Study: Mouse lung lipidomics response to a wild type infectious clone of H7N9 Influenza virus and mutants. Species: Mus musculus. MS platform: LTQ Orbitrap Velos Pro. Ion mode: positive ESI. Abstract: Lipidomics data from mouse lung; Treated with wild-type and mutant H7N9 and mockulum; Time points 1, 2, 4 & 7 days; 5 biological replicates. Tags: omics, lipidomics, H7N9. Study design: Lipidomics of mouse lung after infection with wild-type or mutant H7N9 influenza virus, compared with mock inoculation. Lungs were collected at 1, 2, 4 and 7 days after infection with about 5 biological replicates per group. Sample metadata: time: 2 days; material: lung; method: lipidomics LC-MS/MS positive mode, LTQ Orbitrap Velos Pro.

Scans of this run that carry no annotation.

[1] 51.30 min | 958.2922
MZ: 898.9318; 895.3732; 894.5710; 657.2806; 653.5994; 605.7759; 506.2030; 449.3737; 447.2526; 435.2086; 434.0817; 433.1299; 432.2548; 431.0637; 429.1622; 373.0738; 359.1486; 358.1953; 357.1265; 355.1446; 343.0868; 328.1784; 283.0483; 270.9853; 268.8956; 268.0656; 267.0782; 253.9854
intensity: 0.198; 1.000; 0.496; 0.188; 0.138; 0.194; 0.164; 0.291; 0.302; 0.157; 0.359; 0.547; 0.756; 0.843; 0.218; 0.236; 0.605; 0.696; 0.778; 0.316; 0.157; 0.156; 0.146; 0.198; 0.201; 0.186; 0.310; 0.166

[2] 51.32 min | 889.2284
MZ: 871.6967; 870.8533; 852.6980; 834.8037; 830.6079; 829.5295; 828.2850; 814.8124; 808.7600; 807.6196; 806.6362; 804.7291; 801.8274; 754.4573; 743.7040; 742.7958; 704.6864; 703.5417; 687.4385; 683.6638; 666.7736; 622.6699; 611.4511; 603.6167; 578.6122; 429.1242; 355.1032; 283.0943
intensity: 0.281; 0.273; 0.096; 0.109; 0.282; 1.000; 0.329; 0.110; 0.103; 0.954; 0.550; 0.139; 0.108; 0.100; 0.189; 0.183; 0.365; 0.233; 0.121; 0.100; 0.119; 0.101; 0.141; 0.101; 0.094; 0.665; 0.266; 0.148

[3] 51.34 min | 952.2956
MZ: 889.8790; 889.2089; 873.4767; 667.0166; 651.1920; 649.9537; 593.4271; 577.2072; 519.1121; 503.1129; 502.1895; 446.1034; 445.2247; 430.2549; 429.1009; 415.0959; 371.1488; 370.3829; 369.1907; 355.0922; 341.1299; 339.0843; 325.0238; 297.1161; 281.1027; 267.0764; 251.0340; 207.1637
intensity: 0.017; 0.326; 0.023; 0.046; 0.023; 0.014; 0.038; 0.045; 0.085; 0.074; 0.023; 0.017; 0.250; 0.013; 1.000; 0.026; 0.261; 0.015; 0.013; 0.514; 0.194; 0.021; 0.038; 0.046; 0.094; 0.080; 0.036; 0.032

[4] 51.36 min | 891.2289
MZ: 873.7219; 855.9117; 846.7560; 835.4996; 833.5674; 831.4995; 830.8413; 813.3851; 806.8966; 796.4596; 793.6389; 780.5203; 728.9342; 706.6187; 705.7977; 699.5200; 666.7856; 650.5457; 621.4494; 608.7087; 568.1158; 478.2047; 431.0846; 429.0674; 356.1425; 355.2579; 341.1205; 307.9563
intensity: 0.326; 0.206; 0.212; 0.454; 0.166; 0.224; 0.171; 0.177; 1.000; 0.171; 0.209; 0.181; 0.287; 0.205; 0.453; 0.143; 0.142; 0.210; 0.176; 0.139; 0.193; 0.153; 0.490; 0.518; 0.149; 0.225; 0.167; 0.267

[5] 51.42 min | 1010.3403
MZ: 993.4711; 967.7350; 964.0673; 950.3478; 940.6055; 918.2953; 875.3130; 874.5690; 846.6906; 845.2604; 780.7811; 759.8906; 754.5586; 748.5574; 747.7614; 730.0067; 713.1880; 707.6371; 697.1672; 645.3922; 488.9724; 471.2385; 431.2028; 401.0396; 357.1202; 337.1884; 328.8723; 282.0439
intensity: 0.638; 0.385; 0.429; 0.367; 0.924; 0.403; 0.504; 0.392; 0.511; 0.675; 0.763; 0.476; 0.393; 0.386; 0.363; 0.373; 0.710; 0.551; 1.000; 0.389; 0.386; 0.553; 0.532; 0.388; 0.478; 0.611; 0.443; 0.360

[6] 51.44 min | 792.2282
MZ: 773.5828; 757.3009; 743.2729; 652.4802; 651.5858; 650.5552; 612.6415; 606.5881; 552.4125; 551.3318; 550.3963; 505.1892; 481.4549; 431.1706; 185.9797; 184.9884; 183.9913
intensity: 0.010; 0.018; 0.025; 0.018; 0.486; 0.146; 0.017; 0.054; 0.015; 0.093; 0.052; 0.014; 0.012; 0.011; 0.016; 0.162; 1.000

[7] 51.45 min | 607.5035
MZ: 590.4993; 589.6437; 589.0085; 571.6700; 552.1241; 551.3459; 547.4913; 533.4745; 515.5833; 495.3860; 311.2511; 309.2508; 293.1927; 291.3042; 280.1856; 279.2112; 277.3129; 267.2280; 266.2246; 265.2173; 261.2632; 225.1403; 213.1170; 211.1825; 199.1324; 187.1267; 163.1065; 135.0953
intensity: 0.056; 0.156; 0.022; 0.022; 0.032; 0.506; 0.025; 0.024; 0.022; 0.035; 0.033; 0.060; 0.038; 0.031; 0.030; 1.000; 0.032; 0.067; 0.036; 0.034; 0.036; 0.028; 0.030; 0.036; 0.021; 0.022; 0.025; 0.028

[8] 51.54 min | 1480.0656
MZ: 1421.2021; 1420.3390; 1173.3011; 943.7640; 942.7866; 905.6776; 904.7675; 903.7561; 843.5704; 774.7080; 773.7256; 772.6373; 760.6305; 759.6223; 758.7764; 748.6886; 747.6350; 736.7354; 735.5862; 734.7806; 733.1781; 723.7327; 722.6633; 721.5895; 720.7665; 704.6117; 695.7825; 496.3602
intensity: 0.074; 0.021; 0.108; 0.045; 0.137; 0.115; 0.027; 0.030; 0.048; 0.125; 0.073; 0.122; 0.554; 0.871; 0.459; 0.101; 0.049; 0.051; 0.132; 0.040; 0.033; 0.051; 0.505; 1.000; 0.482; 0.026; 0.028; 0.042

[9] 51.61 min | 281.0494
MZ: 264.0902; 263.1683; 262.2787; 253.2344; 249.2136; 247.2052; 246.0843; 245.2464; 239.1885; 235.2088; 225.1262; 223.2247; 221.2244; 209.2046; 207.1558; 205.2022; 197.1927; 193.0893; 189.1265; 185.1662; 171.0483; 169.0860; 165.1456; 163.1232; 137.0627; 123.1007; 113.1193; 104.9986
intensity: 0.101; 1.000; 0.026; 0.037; 0.021; 0.017; 0.047; 0.179; 0.053; 0.123; 0.029; 0.075; 0.217; 0.019; 0.086; 0.042; 0.036; 0.030; 0.046; 0.027; 0.022; 0.056; 0.027; 0.017; 0.041; 0.040; 0.028; 0.037

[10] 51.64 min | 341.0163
MZ: 341.0163; 324.9855; 285.0083; 95.0856; 91.0571
intensity: 1.000; 0.923; 0.016; 0.011; 0.036

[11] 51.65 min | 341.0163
MZ: 327.0055; 325.9854; 324.9916; 323.2279; 322.3248; 305.1470; 304.2796; 299.3199; 298.1648; 296.1573; 295.2031; 285.2839; 282.0919; 281.1772; 280.2487; 279.1999; 268.1743; 267.1494; 253.0272; 250.2508; 241.1072; 211.1881; 181.1066; 171.0743; 165.1323; 137.1422; 123.0340; 97.1301
intensity: 0.027; 0.134; 1.000; 0.323; 0.209; 0.051; 0.040; 0.086; 0.041; 0.065; 0.113; 0.102; 0.046; 0.172; 0.052; 0.035; 0.018; 0.079; 0.047; 0.026; 0.020; 0.027; 0.022; 0.017; 0.030; 0.017; 0.027; 0.020

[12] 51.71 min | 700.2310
MZ: 683.6075; 682.5623; 681.8527; 593.2198; 559.6027; 519.1213; 503.1084; 445.1239; 429.7354; 429.0859; 371.0804; 355.7403; 355.0410; 341.0037; 313.0292; 297.0699; 281.0170; 267.0562; 223.0126; 206.9493
intensity: 0.021; 0.018; 0.015; 0.024; 0.011; 0.168; 0.047; 1.000; 0.018; 0.204; 0.875; 0.016; 0.440; 0.072; 0.011; 0.065; 0.078; 0.054; 0.135; 0.041
